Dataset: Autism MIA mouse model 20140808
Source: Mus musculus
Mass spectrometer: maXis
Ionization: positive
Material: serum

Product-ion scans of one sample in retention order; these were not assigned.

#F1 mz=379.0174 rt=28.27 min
133.0814 703
147.1018 796
177.1055 703
181.0089 870
189.1619 888
273.1088 796
281.0527 740
282.9591 943
331.0076 721
332.8987 851
346.2393 703
356.8684 703
357.8607 999
357.9322 759

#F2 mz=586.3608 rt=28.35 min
152.1120 354
193.1401 309
248.0224 303
260.1645 337
262.1407 348
268.1663 320
334.2198 393
370.2442 354
391.2564 326
491.3025 326
564.5649 309
570.1633 348
584.3454 556
586.3636 999

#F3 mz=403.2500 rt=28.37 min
100.9930 159
181.0358 140
215.1284 220
252.9286 187
257.1770 373
258.1721 151
326.9361 143
361.0167 143
369.8656 187
379.0179 340
396.0261 167
397.0279 230
401.2556 349
403.2520 999

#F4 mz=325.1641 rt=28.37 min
135.8763 243
145.0543 356
203.0607 327
203.9088 344
214.1105 254
242.1423 277
284.1011 282
292.6881 237
305.1393 226
308.9127 356
315.8607 271
322.9825 220
323.1612 226
325.1627 999

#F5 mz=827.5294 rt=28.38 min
131.0865 186
163.0230 244
185.1335 205
230.1830 205
288.2082 220
325.2090 172
375.1425 210
406.2531 205
760.2392 306
809.4047 253
810.1007 201
824.6655 220
825.4937 182
827.5360 999

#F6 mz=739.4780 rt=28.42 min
124.0773 105
133.0815 129
145.0998 116
175.1318 89
182.1263 125
213.1426 96
239.8055 102
262.1986 120
303.1868 94
631.3878 93
680.3011 104
682.4500 94
703.4445 93
739.4750 999

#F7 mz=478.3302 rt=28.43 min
53.9284 433
133.0875 448
144.0645 448
158.0847 456
188.0833 488
208.1413 440
404.3554 480
420.8379 433
439.7987 496
455.2613 818
475.0347 503
476.2692 865
476.5527 999
476.7819 684

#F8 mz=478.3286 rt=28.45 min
166.0940 400
177.1106 523
180.1058 393
188.7820 379
215.7866 379
252.1195 393
296.9728 365
304.9377 400
308.1755 365
441.9070 510
462.2674 393
463.7691 455
476.2973 999
476.7773 675

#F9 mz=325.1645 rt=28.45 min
141.0210 266
179.1438 306
260.9186 289
264.9004 312
295.1561 294
301.1301 318
301.8963 289
311.1568 329
313.1241 283
313.6676 289
315.1788 375
323.1621 254
323.2038 254
325.1636 999

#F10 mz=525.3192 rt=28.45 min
111.0743 729
184.1120 811
191.1306 682
198.1322 705
223.1403 717
229.0709 658
303.8484 682
355.2126 705
455.8469 811
462.8360 682
499.8010 670
522.8206 717
523.2963 694
525.3230 999

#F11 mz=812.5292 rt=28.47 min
146.9910 379
184.0716 999
268.1696 454
341.2909 530
342.7041 386
382.2663 394
385.2267 386
443.2812 409
491.9462 439
576.8395 409
611.3636 386
715.7120 416
809.5970 424
810.4006 394

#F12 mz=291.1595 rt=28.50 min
123.9090 225
154.9551 287
164.9453 300
169.0541 275
181.0651 231
198.9278 250
216.9156 281
232.9272 281
242.9968 231
243.9152 300
250.8739 375
253.9065 275
266.9237 262
291.1558 999

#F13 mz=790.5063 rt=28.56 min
133.0857 999
135.1148 536
184.0756 847
189.1430 416
193.0573 527
243.1738 448
335.2361 424
354.2368 480
368.7614 431
605.5532 631
641.3402 496
683.4275 424
787.3864 543
790.5016 416

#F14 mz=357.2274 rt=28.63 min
144.9897 787
153.0602 787
185.0822 787
229.0471 711
241.8702 681
264.2765 742
275.9327 666
283.9036 878
295.9153 772
300.8959 878
336.0959 742
341.8693 999
341.9244 757
357.2281 862

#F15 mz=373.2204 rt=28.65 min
98.0020 308
173.0880 364
226.9543 302
230.1106 333
245.0720 276
274.9656 314
315.0837 352
321.9006 270
330.1439 339
336.8727 333
351.1522 264
354.8620 289
359.1902 377
373.2223 999

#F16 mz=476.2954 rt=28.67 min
105.0943 243
105.1086 275
124.0817 247
155.0988 214
173.0068 238
177.1109 243
253.9097 206
305.1878 243
333.2509 288
428.3029 222
433.3257 214
462.2972 300
473.1988 230
476.2959 999

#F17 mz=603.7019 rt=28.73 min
153.0993 704
158.0945 693
275.1638 715
318.1961 738
333.2217 772
423.4524 840
431.2666 738
524.0624 851
556.3453 681
588.6761 999
600.3752 885
600.9230 772
601.3576 693
603.7109 874

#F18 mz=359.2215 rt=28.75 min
131.1047 285
183.1394 266
188.2278 279
193.1400 321
222.1184 430
258.9215 297
283.9033 339
285.1275 351
338.9231 363
339.8719 315
342.1301 272
356.2228 394
357.2197 999
359.2214 866

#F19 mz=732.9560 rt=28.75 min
131.0660 625
151.1521 406
177.1216 414
184.0791 690
185.0847 479
245.1511 430
270.1693 455
299.1666 495
308.9406 455
384.8598 414
460.7894 422
603.3415 479
676.2567 439
732.9505 999

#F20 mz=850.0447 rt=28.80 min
177.1243 250
232.1269 284
250.1503 289
261.0409 240
261.1469 274
294.1835 235
363.7230 240
769.1472 235
806.3699 284
807.9977 495
808.9830 426
815.0209 240
846.3453 240
850.0490 999

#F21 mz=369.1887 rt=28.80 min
157.1038 261
253.0741 231
258.0489 281
268.2621 356
269.2632 296
279.6943 281
288.2859 256
299.8929 261
341.2355 246
347.8697 241
367.2103 236
367.2774 281
367.3079 281
369.1847 999

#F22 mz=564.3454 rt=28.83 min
158.0896 375
194.1250 388
283.1666 480
297.1887 361
307.1919 381
336.8833 434
343.1900 434
359.2088 434
377.1901 375
402.2588 355
542.3223 368
560.3533 434
561.3596 375
564.3468 999

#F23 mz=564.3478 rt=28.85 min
102.0708 496
133.0866 999
217.1322 389
221.1383 402
234.0695 429
326.6985 389
336.2047 423
413.0622 396
472.1998 409
524.2580 409
560.3483 409
561.3762 449
562.0865 429
564.3508 617

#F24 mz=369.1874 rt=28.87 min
160.1214 587
186.1250 949
216.1813 612
259.2448 737
263.1397 624
268.2608 999
269.0984 612
273.8720 612
276.0779 574
297.0107 799
323.8800 624
338.1037 762
346.2101 612
349.1206 612

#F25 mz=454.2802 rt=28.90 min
236.1492 161
239.1533 171
281.1728 188
298.1839 181
387.8421 174
392.3625 174
432.1926 255
437.9186 265
438.2116 184
440.4914 198
441.9491 168
446.1854 174
451.2526 191
454.2839 999

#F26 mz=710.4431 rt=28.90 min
133.0885 429
145.1278 429
160.1138 243
181.1295 251
234.1520 243
301.1959 239
310.2282 235
331.2070 243
398.0111 239
427.8794 263
591.8507 255
603.6788 251
667.0429 263
710.4416 999

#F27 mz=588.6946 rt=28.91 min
173.0975 873
184.0717 774
203.1769 549
209.1231 594
261.1630 522
327.2051 522
331.8695 540
358.9792 558
381.2446 711
525.4705 558
547.3494 603
574.5305 756
580.3199 558
588.6909 999

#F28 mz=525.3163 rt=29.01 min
108.9533 656
180.1059 666
182.0753 614
187.1246 677
260.1484 698
267.1773 708
269.8328 656
321.3869 760
327.1877 666
341.8727 708
477.2581 999
506.0262 687
506.2962 906
518.9451 791

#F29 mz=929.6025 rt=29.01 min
217.1940 280
283.0195 285
519.3030 274
599.5037 214
748.6492 327
760.5898 333
763.7189 262
862.6022 256
866.7361 214
871.0383 226
913.5222 291
926.0597 226
927.2219 285
929.6048 999

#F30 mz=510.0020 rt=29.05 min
142.9545 513
173.1587 486
175.1372 521
220.1463 477
229.8031 583
234.1733 513
392.2287 548
476.7813 681
476.8086 521
484.2800 999
484.7774 495
490.7651 964
491.0559 486
507.2745 477

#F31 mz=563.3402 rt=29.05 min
117.0938 330
189.1047 316
225.1397 283
290.1558 278
296.1821 344
310.1862 344
342.2075 372
381.7262 330
503.3106 405
540.2905 278
560.3281 386
561.1262 335
561.3514 288
563.3369 999

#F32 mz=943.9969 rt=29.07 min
189.1374 190
393.2451 156
455.7240 207
568.0333 173
612.6179 173
623.4734 156
808.1773 177
829.7036 177
841.8502 198
867.6965 173
892.7568 173
908.5347 164
909.6379 160
943.9901 999

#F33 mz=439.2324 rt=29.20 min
147.1020 135
202.1296 167
210.9162 140
222.9521 129
237.1557 137
239.0826 143
260.1454 137
357.4025 178
418.2845 148
419.2570 123
423.2443 154
423.9850 178
437.2382 123
439.2325 999

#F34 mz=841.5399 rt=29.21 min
131.1025 410
171.1003 403
185.0740 403
191.1309 395
242.1578 380
245.1686 387
296.6785 472
420.2632 387
451.3119 457
645.4003 387
656.6107 349
746.7142 364
758.3656 418
841.5470 999

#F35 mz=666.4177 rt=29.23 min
91.8859 415
133.0825 781
163.1093 549
223.1490 408
231.1343 471
263.1913 492
265.1801 436
288.1744 422
326.6980 408
390.7336 422
417.6583 478
442.2501 408
535.1046 408
666.4131 999

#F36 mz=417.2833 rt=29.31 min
125.0583 56
135.0778 61
141.0470 69
171.0966 80
175.0450 60
257.1852 115
258.1861 73
375.3542 57
387.8615 56
398.2014 57
399.2411 68
400.2435 64
414.7455 59
417.2808 999

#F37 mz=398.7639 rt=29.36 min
109.9581 326
163.0148 484
223.1597 331
272.1601 316
295.2859 321
304.2682 367
319.1961 708
321.2195 316
337.2044 999
339.2168 550
340.2261 433
349.1761 331
365.8609 321
373.2075 306

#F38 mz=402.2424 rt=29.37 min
124.9986 391
163.0127 712
163.0356 419
184.0689 426
249.8954 545
288.8936 398
295.1834 412
321.2220 656
336.1101 447
339.2175 999
355.2289 398
395.2072 440
400.2633 405
402.2368 803

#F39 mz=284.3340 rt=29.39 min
120.0855 276
124.0862 270
124.1195 257
125.9382 282
163.0433 300
173.1298 294
181.1616 300
183.1233 294
195.1015 251
227.1640 288
243.9185 447
247.2277 288
269.9113 288
284.3360 999

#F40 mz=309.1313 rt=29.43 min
116.9661 121
126.9737 138
156.0464 121
209.9731 116
227.0444 121
229.0954 121
268.9030 138
272.0720 138
276.9445 126
279.0797 135
288.9245 138
288.9583 121
296.9322 157
309.1345 999

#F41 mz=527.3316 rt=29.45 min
133.0827 397
159.1016 273
210.7893 241
229.1737 253
293.2159 281
302.1874 281
356.2083 249
497.5549 285
505.3085 289
505.9777 361
517.0587 245
524.9785 473
525.3077 377
527.3239 999

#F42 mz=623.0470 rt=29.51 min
133.0860 721
147.0967 567
165.1089 567
172.1109 586
177.1106 865
205.1413 778
228.1510 557
276.1703 634
341.2076 615
361.2760 644
593.3718 769
611.8504 701
621.3956 673
623.0479 999

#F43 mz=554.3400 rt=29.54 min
133.0883 676
147.1010 999
179.0958 578
179.1304 588
191.1299 637
208.1372 951
253.8209 607
300.2129 568
328.2134 705
414.7290 568
453.2819 568
530.3181 627
551.6479 627
554.3328 951

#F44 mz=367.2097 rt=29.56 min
153.0724 178
161.1294 125
173.8264 190
176.0092 147
179.1119 137
197.1454 140
203.0861 156
229.0650 140
271.8847 206
282.8757 128
314.2371 200
327.2057 119
334.9446 175
367.2103 999

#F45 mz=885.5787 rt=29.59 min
165.0910 208
191.1170 212
241.1777 220
260.1420 212
357.1956 244
411.2984 228
611.6832 208
639.0456 205
767.6145 201
772.3265 205
812.8591 201
850.0222 205
883.9736 208
885.5708 999

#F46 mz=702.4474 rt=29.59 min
133.0852 684
177.1205 721
179.1172 666
235.1614 999
273.8522 601
288.1979 564
336.2159 601
338.8645 675
354.8731 629
407.6931 574
471.5351 564
477.2693 592
621.2809 574
702.4427 740

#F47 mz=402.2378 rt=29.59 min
71.0886 854
104.1080 723
110.9968 738
186.1141 839
189.1073 810
208.1328 767
241.1202 810
242.1267 999
258.9055 854
292.3582 970
304.2716 723
305.1393 723
358.0266 854
399.2536 854

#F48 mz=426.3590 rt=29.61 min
110.1061 221
147.0704 287
170.0379 221
197.1871 226
269.1568 248
319.1874 230
383.1761 256
385.3784 252
387.1840 304
392.7205 235
397.6774 230
401.1834 230
424.2711 287
426.3539 999

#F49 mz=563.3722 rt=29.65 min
133.0860 155
147.1307 153
155.1037 172
273.1384 163
417.2353 153
505.3470 272
516.5558 153
526.4863 155
527.3367 213
527.8251 217
539.6688 177
550.3279 217
556.7863 158
563.3746 999

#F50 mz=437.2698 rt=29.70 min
131.0911 356
157.1137 350
172.9520 304
174.1019 339
193.1235 315
220.1551 397
221.1386 327
274.0497 362
382.9392 403
418.2355 485
434.7759 327
435.2632 596
435.3109 292
437.2659 999

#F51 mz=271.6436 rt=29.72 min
112.9305 553
136.9320 553
138.9671 531
184.0258 542
198.0427 617
203.1485 701
209.1134 999
214.9172 584
225.1217 584
229.0771 755
251.1287 510
253.7292 531
254.0461 521
263.1429 563

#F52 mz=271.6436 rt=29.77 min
112.9895 763
137.0376 520
180.9608 552
183.0812 585
184.0708 999
185.1334 471
185.8185 463
185.8999 455
192.9624 463
209.1194 658
210.9738 690
224.1471 569
247.9441 544
263.1347 544

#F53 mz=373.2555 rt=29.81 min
154.9502 83
155.0616 86
217.0709 79
230.9286 86
270.7187 86
282.8656 96
314.2159 101
316.8438 79
316.8756 105
321.8897 105
326.9684 88
348.3518 89
354.8805 129
373.2572 999

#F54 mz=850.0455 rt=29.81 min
189.1565 237
260.1676 232
265.1918 277
276.1967 237
314.2300 242
317.2191 257
339.9635 247
503.8680 237
599.1046 232
682.9384 237
807.9838 999
808.1005 232
808.9880 232
850.0477 420

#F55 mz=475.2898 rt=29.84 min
104.1059 308
133.0930 271
153.1289 324
223.1538 303
304.1743 282
424.8983 287
452.2413 282
457.2627 856
457.7893 303
457.9297 276
458.2701 282
462.0323 526
473.3165 526
475.2948 999

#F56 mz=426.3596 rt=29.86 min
164.8586 468
207.1300 441
234.8950 432
247.0839 432
270.9315 522
320.8882 450
321.9077 477
322.0647 576
344.1154 504
360.8654 972
380.1271 477
414.8428 522
424.2592 999
426.3557 990

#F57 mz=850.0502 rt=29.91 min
129.0886 428
191.1266 470
227.1672 420
234.1582 428
283.0244 462
498.8330 403
555.4977 428
569.8553 646
717.6716 495
780.5276 437
807.9905 999
808.9954 529
809.9938 504
850.0475 596

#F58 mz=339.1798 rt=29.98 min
139.0070 308
171.9467 308
178.9045 383
236.1003 275
236.9107 275
239.9350 433
242.9474 375
260.8995 450
283.1401 283
284.8423 316
320.1548 383
323.2406 350
337.1647 308
339.1805 999

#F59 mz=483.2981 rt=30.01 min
168.1247 418
230.1497 453
284.1479 617
285.1577 383
361.1977 411
395.2636 453
439.5318 376
454.2564 390
463.2640 376
470.2621 411
475.0563 369
480.9538 390
481.2838 999
483.2937 744

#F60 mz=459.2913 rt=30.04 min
146.1146 287
263.0878 258
270.1462 301
347.2011 277
353.8658 253
371.0247 282
413.3128 311
416.9347 349
440.2547 392
443.2526 277
456.0122 301
456.5177 306
456.7089 272
459.2864 999

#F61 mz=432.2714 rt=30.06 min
158.1122 90
195.0932 106
203.1627 96
339.2197 89
341.2407 89
377.3525 96
392.0907 89
400.7490 92
429.2807 90
429.8147 108
429.9342 97
430.7014 106
430.7551 102
432.2711 999

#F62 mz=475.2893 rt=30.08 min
135.1195 953
179.1186 953
203.0580 877
208.0211 846
223.1452 830
285.9343 999
320.1906 846
351.1338 877
431.2220 907
454.8632 877
457.2454 861
462.0029 861
466.2653 922
472.7929 968

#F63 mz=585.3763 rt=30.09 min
133.0845 737
147.0956 890
184.1177 481
189.1485 620
191.9593 561
205.1346 539
253.1660 496
368.4561 496
449.4721 561
549.3448 999
549.8465 642
569.3269 489
574.0210 489
582.6848 678

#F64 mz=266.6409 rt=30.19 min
93.0753 435
110.9821 342
130.0231 328
136.9312 999
149.0326 400
154.9398 464
181.0330 507
184.0776 342
184.0887 542
185.0802 350
213.0728 328
230.9406 392
240.0956 956
259.0590 464

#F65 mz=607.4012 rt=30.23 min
136.9269 90
177.1083 126
184.0743 158
208.1442 93
223.1359 86
237.1463 93
251.9996 96
259.1487 100
350.0946 100
400.0486 85
506.3170 85
527.3134 96
559.2339 85
607.3979 999

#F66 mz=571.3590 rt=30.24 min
104.1019 462
127.0967 422
177.1133 462
195.1209 371
201.1243 685
215.1562 377
253.1404 354
474.8268 411
544.0419 371
553.1049 388
567.9860 377
568.9484 388
569.0148 405
571.3593 999

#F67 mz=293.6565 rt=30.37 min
96.0899 614
105.1128 530
118.9158 530
158.0409 686
158.9632 530
179.0291 626
184.0739 590
209.9638 590
213.9326 602
214.9240 806
238.0655 722
244.1168 662
261.9182 578
291.1409 999

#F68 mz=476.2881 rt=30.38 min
133.0860 708
164.1087 519
195.0013 448
243.2168 448
301.0437 559
333.2144 448
335.2600 621
337.1935 456
377.9549 488
416.8901 535
452.2368 433
458.2682 464
473.8779 535
476.2892 999

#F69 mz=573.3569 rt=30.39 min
133.0849 758
164.1112 341
173.1244 367
191.1297 482
372.2207 391
549.3277 582
549.6615 367
554.9906 341
555.3232 462
561.1407 351
570.3503 542
570.8453 582
571.3645 999
571.8558 537

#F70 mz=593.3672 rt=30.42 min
133.0850 677
151.0910 590
177.1295 539
203.1144 547
216.1461 565
324.1769 556
328.2063 582
340.8770 547
527.3270 999
573.6852 642
574.6063 547
579.0190 599
589.6561 582
590.5352 599

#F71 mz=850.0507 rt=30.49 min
104.1058 425
133.0883 425
205.1399 433
367.2426 458
375.2884 524
413.8992 441
520.1276 458
640.1614 491
695.3875 433
808.0062 958
820.6664 483
848.4974 466
848.5482 466
850.0400 999

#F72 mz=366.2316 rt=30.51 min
105.0698 531
121.1008 656
144.0651 603
181.0785 593
184.0797 864
196.9444 531
254.0047 531
264.2709 510
268.9124 520
323.8834 603
345.1119 583
357.3194 697
363.7227 531
366.2341 999

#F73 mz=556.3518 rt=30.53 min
133.0856 225
158.0947 194
177.0501 222
188.1105 200
197.7825 203
203.0634 269
206.1266 190
238.1517 206
313.2790 265
404.9834 219
534.9953 194
546.3028 206
553.8593 203
556.3438 999

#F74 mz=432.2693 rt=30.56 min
151.0763 166
155.0988 175
184.0743 249
235.0930 166
266.9562 172
271.1965 175
280.9359 175
317.1978 207
373.2565 568
373.3189 169
386.7852 172
412.7836 207
413.2506 239
432.2684 999

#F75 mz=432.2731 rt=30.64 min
66.9736 327
116.0902 303
118.0762 309
147.0995 315
280.1600 315
370.9677 339
373.2580 482
374.8459 297
380.1271 375
413.3041 327
416.7241 375
421.2338 399
430.2902 363
432.2677 999

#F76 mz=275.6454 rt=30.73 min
48.9691 401
124.9959 410
140.9241 418
152.9492 504
180.9473 461
181.0249 495
184.0731 461
192.9575 999
195.0708 410
198.9306 418
231.9297 512
232.9271 393
240.1010 529
267.1415 888

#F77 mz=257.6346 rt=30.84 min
48.9859 482
159.0412 359
177.1242 368
203.1570 368
215.0513 508
216.0936 394
216.1345 596
216.9381 999
226.1432 394
232.9243 386
234.9312 394
239.1163 482
252.9680 403
255.1185 464

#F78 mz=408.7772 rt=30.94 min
147.0513 529
158.9259 519
175.0977 637
184.0762 813
199.0262 578
262.2631 519
314.8402 519
319.1934 999
337.2025 901
386.7659 646
387.2862 568
387.3527 568
388.8922 725
407.2442 539

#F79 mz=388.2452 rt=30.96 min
163.0154 149
184.0758 156
217.1208 234
224.9070 184
247.1277 156
292.8923 166
295.1910 156
306.8542 198
313.2193 259
329.8441 163
331.8840 170
338.3853 213
351.0851 163
388.2463 999

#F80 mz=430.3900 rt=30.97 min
162.9697 374
203.1656 313
227.0262 380
311.2927 999
312.2948 306
371.2513 331
385.2853 313
388.2456 306
398.7533 343
406.7784 313
407.9221 337
414.3327 405
427.9452 319
430.3917 950

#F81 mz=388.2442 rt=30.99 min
113.9089 257
162.9393 220
217.1151 252
236.9781 211
251.9399 211
264.9396 211
303.9874 266
307.0808 238
339.3994 225
341.1784 220
362.2608 238
364.9111 348
371.2629 257
388.2428 999

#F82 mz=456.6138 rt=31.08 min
146.0548 813
172.9520 759
236.1523 799
248.1322 799
262.2149 733
311.1220 839
392.1894 799
433.9307 773
443.2628 853
453.7682 853
454.2610 773
454.9342 826
454.9775 786
455.0327 999

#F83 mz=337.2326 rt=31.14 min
160.1490 134
177.0396 148
177.1216 118
183.0184 124
205.0604 150
215.0047 110
258.9440 140
271.9012 121
297.9367 107
299.9238 134
306.2484 175
317.9598 113
335.2505 107
337.2347 999

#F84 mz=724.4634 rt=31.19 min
145.1124 260
173.1037 218
191.1237 345
216.1492 215
219.1620 218
312.2032 222
337.2243 246
343.9091 215
381.2486 232
442.2963 215
483.9742 215
721.8538 215
722.4849 243
724.4628 999

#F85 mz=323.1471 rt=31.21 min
58.0372 327
131.9965 308
214.9172 264
231.1524 339
245.0844 327
262.8946 289
264.9783 308
274.9326 258
291.0813 327
292.1271 264
299.8722 245
319.1416 264
321.3514 333
323.1501 999

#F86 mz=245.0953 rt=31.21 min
74.0426 486
107.0821 549
128.9902 477
160.0157 504
160.0465 585
169.0594 567
194.1390 657
203.1434 504
212.1406 873
227.0875 936
230.9287 963
236.0911 999
240.9308 486
245.0929 756

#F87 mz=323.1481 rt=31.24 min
107.0521 641
134.9252 522
212.8349 537
223.0824 805
223.9297 731
244.8663 850
275.0709 641
282.8989 701
289.1200 656
298.2488 999
301.0610 597
305.2189 612
309.8392 910
321.2168 537

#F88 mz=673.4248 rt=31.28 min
147.0996 97
161.1132 75
173.1482 82
177.1121 70
205.1425 87
250.1378 74
260.1583 113
275.8303 108
327.7931 72
368.8989 81
377.4107 71
670.7401 121
671.0826 96
673.4218 999

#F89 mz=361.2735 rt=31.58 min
121.9009 428
122.0898 436
124.9939 738
157.0116 404
184.0760 999
210.1026 420
215.0718 420
240.0992 674
250.1031 428
256.9066 380
274.1222 404
322.1326 389
337.1971 690
353.6906 500

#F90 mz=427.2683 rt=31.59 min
154.9454 483
159.1424 458
161.1202 425
179.1120 458
193.1291 433
208.1443 458
209.1238 458
215.1418 799
257.9531 533
259.1681 758
274.1519 516
425.2589 999
425.3051 566
427.2704 916

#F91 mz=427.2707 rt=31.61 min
184.0746 270
187.1192 202
221.0558 214
240.1721 186
247.0744 198
259.1807 246
280.1100 238
296.6920 186
331.2104 230
367.2010 186
373.2422 194
415.7909 186
417.2559 190
425.2611 999
